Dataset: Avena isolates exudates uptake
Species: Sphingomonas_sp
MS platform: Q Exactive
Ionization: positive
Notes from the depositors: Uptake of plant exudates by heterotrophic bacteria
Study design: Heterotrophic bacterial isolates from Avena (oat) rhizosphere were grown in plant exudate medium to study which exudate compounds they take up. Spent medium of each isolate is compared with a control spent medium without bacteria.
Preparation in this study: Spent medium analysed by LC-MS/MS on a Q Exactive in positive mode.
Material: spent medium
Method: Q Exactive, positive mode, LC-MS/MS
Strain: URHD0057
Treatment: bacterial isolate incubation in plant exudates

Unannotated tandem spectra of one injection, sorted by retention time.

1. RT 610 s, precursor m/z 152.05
58.0663:14 59.0741:19 89.0604:2 134.0606:3 152.0479:100

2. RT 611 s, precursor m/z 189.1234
70.0662:20 112.0765:100 113.0799:3 126.0918:2 129.1029:21 130.0869:13 149.0241:10 154.0870:3 172.0975:19 189.1240:66

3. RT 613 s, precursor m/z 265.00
61.0064:1 78.0948:1 78.9428:1 103.0399:9 164.9702:1 219.0663:8 223.9778:44 237.9932:2 241.9883:100 256.0042:37 263.1517:2

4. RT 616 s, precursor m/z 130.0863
56.0506:2 60.0455:4 70.0662:100 71.0502:6 71.0695:5 72.0819:1 84.0454:26 84.0816:1 85.0296:1 85.0767:1 88.0403:1 88.0767:4 102.0559:6 112.0765:8 114.9622:2 130.0868:23

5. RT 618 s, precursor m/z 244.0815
84.0453:9 97.0292:37 130.0506:100 130.9380:4 142.0503:3 180.0658:19 200.1031:2 208.0605:3 226.0718:75 227.1335:10 244.0811:26

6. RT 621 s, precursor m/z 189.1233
70.0662:20 112.0765:100 113.0799:4 126.0917:2 129.1029:21 130.0869:12 154.0869:4 172.0975:18 173.1007:1 189.1241:60

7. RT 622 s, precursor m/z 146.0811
55.0552:4 69.0709:2 70.0662:4 72.0455:12 72.0820:6 78.0552:2 82.0661:43 84.0821:3 85.0295:3 86.0609:3 87.0448:2 88.0404:4 90.0559:4 91.0550:3 100.0402:16 100.0766:59 103.0401:5 110.0611:4 118.0506:5 119.0862:2 128.0713:74 128.1073:3 130.0506:3 130.0873:3 146.0818:100

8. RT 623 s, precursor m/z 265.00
103.0399:2 175.0401:4 196.9676:2 219.0665:3 223.9778:42 237.9948:1 241.0336:6 241.9883:100 242.0309:3 247.0725:7 256.0040:32

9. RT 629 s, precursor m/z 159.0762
56.0506:2 58.0662:5 68.0503:2 70.0660:4 72.0453:2 76.9288:25 84.0453:3 85.0768:14 87.0928:2 88.0403:3 99.0810:5 100.0764:4 102.0553:15 112.0765:5 113.0718:3 114.0556:21 124.0548:2 127.0510:3 131.0819:100 132.0842:2 135.9661:2 141.0667:3 142.0503:3 159.0770:28

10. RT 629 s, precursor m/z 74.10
58.0303:1 74.0974:100

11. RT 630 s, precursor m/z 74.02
50.9444:59 56.0505:100

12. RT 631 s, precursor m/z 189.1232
70.0661:20 112.0764:100 113.0798:4 116.0712:1 126.0917:2 129.1028:22 130.0867:13 149.0239:4 154.0866:3 171.1132:1 172.0973:20 173.1006:1 189.1239:60
